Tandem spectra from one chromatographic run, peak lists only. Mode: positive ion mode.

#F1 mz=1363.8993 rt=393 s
(123.0519 4),
(145.0751 2),
(155.0832 4),
(183.1158 5),
(191.1213 2),
(205.1398 2),
(223.1514 17),
(224.1543 3),
(249.1705 3),
(251.1141 4),
(263.1861 7),
(267.2159 3),
(269.1260 2),
(307.2142 2),
(321.2330 2),
(333.1914 2),
(351.2799 2),
(405.2950 2),
(449.3000 2),
(537.3499 2),
(563.3686 3),
(569.3807 2),
(581.3845 2),
(587.3940 2),
(588.3973 2),
(595.3894 4),
(601.4111 2),
(613.3973 5),
(619.4203 3),
(631.4188 3),
(645.4282 4),
(651.4448 2),
(663.4409 2),
(664.4569 2),
(681.4564 4),
(1363.8966 100)

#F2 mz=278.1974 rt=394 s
(134.0329 5),
(150.0299 7),
(151.0378 100),
(152.0411 7),
(166.0630 73),
(167.0662 6),
(278.1975 14)

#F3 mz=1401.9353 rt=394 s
(223.1519 6),
(263.1860 2),
(710.4568 2),
(1396.9255 7),
(1397.9296 100),
(1398.9326 76),
(1399.9354 22)

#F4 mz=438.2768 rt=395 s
(95.0517 3),
(107.0551 1),
(119.0594 1),
(121.0420 1),
(137.1088 1),
(143.0552 1),
(161.1110 1),
(163.0519 3),
(163.0888 2),
(171.0944 1),
(175.1278 2),
(185.1065 2),
(189.1453 2),
(195.0968 1),
(203.1261 1),
(205.1783 1),
(217.1418 1),
(229.1767 1),
(237.1485 1),
(243.1214 1),
(259.1913 3),
(265.1763 1),
(267.1995 1),
(281.2076 1),
(284.1906 1),
(363.2979 4),
(366.2799 2),
(391.3334 1),
(399.3442 1),
(409.3399 12),
(410.3403 3),
(421.3423 9),
(422.3396 3),
(423.3163 2),
(438.2770 100)

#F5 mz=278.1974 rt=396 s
(134.0343 3),
(150.0318 5),
(151.0382 100),
(152.0415 8),
(166.0630 75),
(167.0670 7),
(278.1977 16)

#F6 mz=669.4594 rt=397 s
(96.9948 14),
(97.0322 31),
(107.0546 17),
(119.0568 23),
(121.0718 14),
(123.0514 20),
(125.0686 15),
(129.0288 38),
(129.0631 34),
(133.0737 25),
(135.0917 20),
(137.0693 14),
(145.0752 23),
(147.0559 16),
(147.0908 17),
(149.1077 19),
(155.0828 21),
(161.1101 16),
(165.0692 19),
(165.1019 14),
(177.1044 16),
(187.1258 16),
(191.1208 28),
(193.0656 25),
(201.1424 15),
(203.0887 14),
(205.1404 15),
(223.1519 100),
(227.1624 14),
(237.0939 16),
(245.1723 17),
(251.1139 28),
(263.1855 24),
(277.1307 17),
(359.0214 17),
(405.2963 28)

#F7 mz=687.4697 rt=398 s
(97.0330 7),
(107.0549 8),
(109.0708 7),
(119.0565 6),
(121.0727 6),
(123.0524 11),
(125.0678 6),
(129.0270 22),
(129.0639 6),
(135.0902 6),
(145.0752 6),
(147.0915 8),
(149.1074 8),
(155.0819 11),
(161.1091 8),
(163.0888 6),
(165.1043 6),
(173.1099 6),
(175.1263 6),
(179.1211 6),
(183.1167 20),
(191.1225 6),
(193.0656 10),
(205.1395 7),
(211.0777 7),
(223.1516 100),
(224.1556 16),
(237.0957 8),
(251.1128 11),
(263.1859 19),
(267.2178 6),
(269.1250 7),
(351.2804 6),
(569.3835 7),
(587.3945 7),
(619.4214 7)

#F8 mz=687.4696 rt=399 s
(97.0327 8),
(99.0484 9),
(107.0547 12),
(109.0707 8),
(121.0725 9),
(123.0517 12),
(125.0677 8),
(129.0268 28),
(129.0632 8),
(135.0899 10),
(139.0856 9),
(147.0914 13),
(149.1070 7),
(151.0867 8),
(155.0824 15),
(161.1084 9),
(165.1034 9),
(173.1098 8),
(175.1263 8),
(183.1163 54),
(191.1221 8),
(193.0655 11),
(205.1390 8),
(211.0774 8),
(215.1472 8),
(223.1513 100),
(224.1549 17),
(237.0949 10),
(251.1123 14),
(263.1854 20),
(269.1235 10),
(333.1948 7),
(373.2642 7),
(569.3813 9),
(587.3935 10),
(619.4199 8)

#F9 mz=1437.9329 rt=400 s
(183.1145 1),
(215.1442 1),
(223.1527 2),
(224.1574 1),
(267.2182 1),
(405.2824 1),
(495.3242 1),
(619.4174 1),
(637.4512 1),
(693.3948 1),
(699.4055 1),
(706.9476 1),
(709.4500 1),
(710.4542 1),
(711.4247 1),
(751.4648 1),
(1153.6918 1),
(1377.9126 1),
(1434.8756 1),
(1435.9049 1),
(1437.9324 100)

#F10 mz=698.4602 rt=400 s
(95.0531 7),
(96.9964 7),
(99.0488 15),
(107.0547 11),
(109.0706 10),
(121.0725 11),
(123.0522 9),
(125.0682 8),
(129.0271 35),
(129.0642 10),
(135.0899 8),
(139.0852 14),
(145.0754 6),
(147.0909 11),
(151.0866 6),
(155.0812 15),
(161.1094 11),
(165.1044 14),
(173.1105 6),
(183.1163 100),
(184.1197 10),
(187.1269 7),
(205.1385 6),
(215.1457 13),
(223.1513 70),
(224.1556 10),
(263.1863 11),
(265.0903 9),
(373.2657 7),
(633.4537 26),
(634.4583 7),
(649.4230 17),
(650.4267 8),
(659.4173 10),
(691.4403 18),
(692.4438 8)

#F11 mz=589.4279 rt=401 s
(589.4291 100),
(589.7515 1),
(589.8390 1)

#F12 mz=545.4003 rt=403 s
(545.4021 100),
(545.7112 2),
(545.7963 2)

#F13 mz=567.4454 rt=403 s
(71.0490 6),
(73.0284 2),
(85.0671 15),
(87.0106 4),
(89.0263 90),
(90.0300 6),
(97.0691 4),
(99.0857 4),
(107.0395 2),
(111.0872 2),
(113.1030 4),
(117.0620 7),
(127.1187 2),
(131.0434 2),
(133.0590 100),
(134.0630 5),
(135.0743 2),
(141.1381 3),
(155.1536 2),
(177.0897 41),
(178.0928 4),
(197.2063 7),
(221.1194 5),
(239.1313 4),
(241.2379 3),
(265.1539 2),
(285.2657 7),
(286.2683 3),
(303.1867 2),
(327.1911 9),
(329.2938 3),
(371.2227 3),
(523.4177 13),
(524.4192 4)

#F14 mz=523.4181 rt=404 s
(71.0487 8),
(83.0507 3),
(85.0673 20),
(86.0706 2),
(87.0102 5),
(89.0265 99),
(90.0297 4),
(97.0692 3),
(99.0853 5),
(111.0872 3),
(113.1030 3),
(117.0618 5),
(127.1210 3),
(133.0588 100),
(134.0619 7),
(141.1381 4),
(177.0903 33),
(178.0923 3),
(195.1032 3),
(197.2054 4),
(198.2098 2),
(221.1203 3),
(239.1329 5),
(283.1613 8),
(285.2655 5),
(327.1898 4),
(479.3891 9),
(480.3940 3)

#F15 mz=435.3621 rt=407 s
(71.0488 8),
(73.0287 2),
(83.0505 3),
(85.0671 18),
(87.0095 3),
(89.0266 100),
(90.0299 5),
(97.0690 2),
(99.0848 4),
(107.0399 3),
(113.1025 2),
(127.1207 2),
(133.0586 60),
(134.0628 6),
(141.1392 3),
(151.0720 6),
(177.0899 11),
(195.1031 8),
(197.2060 2),
(239.1318 8)

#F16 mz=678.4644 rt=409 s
(95.0525 7),
(97.0328 12),
(107.0554 10),
(109.0710 9),
(121.0727 8),
(123.0517 14),
(125.0682 7),
(129.0266 27),
(129.0632 11),
(133.0734 7),
(135.0902 11),
(145.0764 7),
(147.0915 11),
(149.1077 8),
(151.0869 7),
(155.0822 11),
(161.1097 10),
(163.0872 6),
(165.0691 7),
(165.1034 8),
(175.1260 7),
(181.0639 7),
(183.1154 18),
(187.1263 8),
(191.1224 8),
(193.0653 12),
(205.1396 9),
(223.1518 100),
(224.1537 13),
(237.0965 9),
(251.1126 14),
(263.1864 16),
(277.1291 7),
(289.2009 8),
(321.2321 7),
(405.2913 7)

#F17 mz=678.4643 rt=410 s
(95.0526 8),
(97.0332 11),
(105.0392 9),
(107.0558 12),
(109.0721 9),
(119.0561 7),
(121.0732 11),
(123.0515 15),
(125.0689 9),
(129.0270 31),
(129.0626 11),
(135.0900 10),
(139.0847 8),
(145.0750 10),
(147.0919 12),
(149.1066 8),
(155.0818 16),
(161.1091 12),
(163.0883 9),
(165.1034 9),
(179.1210 8),
(181.0638 7),
(183.1170 21),
(187.1263 9),
(193.0639 11),
(205.1398 7),
(211.0792 8),
(223.1513 100),
(224.1546 18),
(237.0967 7),
(245.1730 8),
(251.1127 15),
(263.1853 19),
(267.2175 10),
(269.1243 7),
(277.1303 8)

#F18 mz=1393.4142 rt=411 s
(223.1517 14),
(263.1858 5),
(267.2177 2),
(351.2812 2),
(365.2252 2),
(405.2593 3),
(405.2879 2),
(569.3807 4),
(587.3931 4),
(601.4114 4),
(619.4227 9),
(620.4252 4),
(637.4344 4),
(651.4473 6),
(652.4529 3),
(669.4588 6),
(670.4625 2),
(687.4694 4),
(695.4750 3),
(706.4451 100),
(706.9464 77),
(707.4483 36),
(707.9488 10),
(708.4490 6),
(708.9467 2),
(709.4534 5),
(725.4178 7),
(1319.9036 3),
(1337.9175 7),
(1338.9237 6),
(1339.9268 3),
(1355.9291 7),
(1356.9342 5),
(1357.9384 3),
(1391.9005 3),
(1393.4152 43)

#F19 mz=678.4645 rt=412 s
(95.0535 9),
(96.9969 8),
(97.0324 9),
(107.0550 11),
(121.0723 8),
(123.0523 16),
(125.0677 9),
(129.0268 27),
(129.0621 10),
(135.0893 12),
(147.0908 16),
(149.1075 8),
(151.0880 10),
(155.0823 15),
(159.0934 8),
(161.1083 18),
(163.0878 8),
(165.0660 8),
(165.1035 10),
(173.1109 8),
(183.1157 30),
(191.1225 10),
(193.0673 12),
(195.1160 7),
(205.1401 10),
(219.1551 8),
(223.1514 100),
(224.1550 15),
(251.1119 15),
(263.1855 25),
(267.2168 10),
(269.1233 7),
(289.2023 7),
(373.2675 8),
(569.3832 8),
(619.4185 8)

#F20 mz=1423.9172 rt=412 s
(223.1523 2),
(224.1551 1),
(1421.9124 1),
(1423.9185 100)

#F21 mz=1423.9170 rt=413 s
(223.1511 1),
(495.3245 1),
(695.4473 1),
(751.4639 1),
(1421.9100 3),
(1423.9174 100)

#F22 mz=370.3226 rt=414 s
(69.0329 4),
(81.0349 7),
(83.0507 11),
(85.0670 3),
(93.0364 4),
(95.0530 14),
(97.0686 19),
(107.0541 7),
(109.0712 12),
(111.0868 10),
(121.0722 21),
(123.0885 6),
(125.0670 3),
(125.1040 3),
(135.0900 21),
(137.1054 4),
(139.0852 7),
(149.1070 16),
(151.1225 6),
(153.1023 8),
(156.1506 3),
(163.1240 8),
(165.1405 6),
(167.1205 4),
(177.1415 5),
(184.1483 21),
(191.1591 4),
(195.1531 3),
(247.2258 31),
(248.2279 4),
(265.2380 58),
(266.2427 7),
(282.2656 48),
(283.2675 8),
(310.2619 100),
(311.2650 14)

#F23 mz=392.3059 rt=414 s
(350.2570 28),
(351.2607 5),
(352.2664 1),
(392.3057 100)

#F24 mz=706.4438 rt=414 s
(95.0167 5),
(97.0347 7),
(123.0523 7),
(129.0271 12),
(129.0626 7),
(139.0853 5),
(147.0929 7),
(155.0822 9),
(161.1087 6),
(183.1157 15),
(223.1513 42),
(224.1526 6),
(251.1132 6),
(256.1346 6),
(263.1845 6),
(282.1540 15),
(290.1698 17),
(311.1409 11),
(316.1858 6),
(316.6833 5),
(337.1602 5),
(351.1749 16),
(363.2019 17),
(369.1869 16),
(377.1922 13),
(378.1956 5),
(392.3056 33),
(393.3074 8),
(395.2032 10),
(397.1460 35),
(398.1512 5),
(421.2160 5),
(479.2643 11),
(593.3461 6),
(693.3897 6),
(706.4438 100)

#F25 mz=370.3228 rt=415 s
(69.0332 6),
(81.0354 8),
(83.0509 18),
(93.0367 8),
(95.0533 17),
(97.0325 3),
(97.0689 22),
(107.0547 10),
(109.0706 15),
(111.0510 5),
(111.0872 11),
(121.0723 26),
(123.0876 6),
(125.0679 6),
(135.0898 28),
(136.0944 4),
(137.1057 4),
(139.0850 8),
(149.1070 18),
(151.1224 5),
(153.1031 8),
(163.1241 10),
(165.1401 4),
(167.1201 6),
(177.1424 6),
(184.1480 18),
(191.1580 4),
(195.1544 4),
(247.2253 34),
(248.2299 6),
(265.2376 58),
(266.2412 7),
(282.2656 45),
(283.2672 5),
(310.2616 100),
(311.2656 15)

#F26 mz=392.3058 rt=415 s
(350.2564 31),
(351.2610 5),
(390.2890 1),
(392.3058 100)

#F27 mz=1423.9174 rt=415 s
(223.1507 2),
(263.1871 1),
(751.4670 1),
(1421.9021 1),
(1423.9174 100)

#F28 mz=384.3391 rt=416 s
(60.0050 8),
(83.0513 10),
(95.0543 12),
(97.0317 7),
(97.0681 29),
(107.0539 13),
(109.0711 10),
(121.0736 9),
(123.0890 12),
(125.1039 7),
(135.0904 32),
(137.1049 9),
(139.0853 19),
(144.0551 8),
(149.1064 13),
(153.1033 11),
(156.1502 53),
(163.1259 9),
(170.1332 8),
(173.1123 6),
(177.1405 13),
(179.1190 6),
(198.1633 12),
(247.2260 28),
(254.2697 8),
(265.2384 31),
(266.2369 10),
(282.2654 100),
(283.2693 25),
(296.2832 11),
(297.2849 8),
(299.0493 7),
(310.3069 6),
(324.2778 52),
(325.2834 19),
(382.2117 6)

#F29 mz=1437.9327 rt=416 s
(223.1521 1),
(495.3242 1),
(699.4094 1),
(709.4521 1),
(710.4532 1),
(751.4724 1),
(752.4673 1),
(1211.7356 1),
(1212.7402 1),
(1377.9146 1),
(1433.8680 1),
(1434.8910 1),
(1435.9105 4),
(1437.9332 100)

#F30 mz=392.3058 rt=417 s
(332.2453 13),
(333.2509 3),
(350.2559 16),
(351.2599 3),
(390.2900 100),
(392.3051 60)

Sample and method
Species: Rivulariaceae (cyanobacteria)
Mass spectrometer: maXis
Method: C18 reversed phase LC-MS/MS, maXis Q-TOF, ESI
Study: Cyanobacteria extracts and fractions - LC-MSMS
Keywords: Rivulariaceae, Cyanobacteria
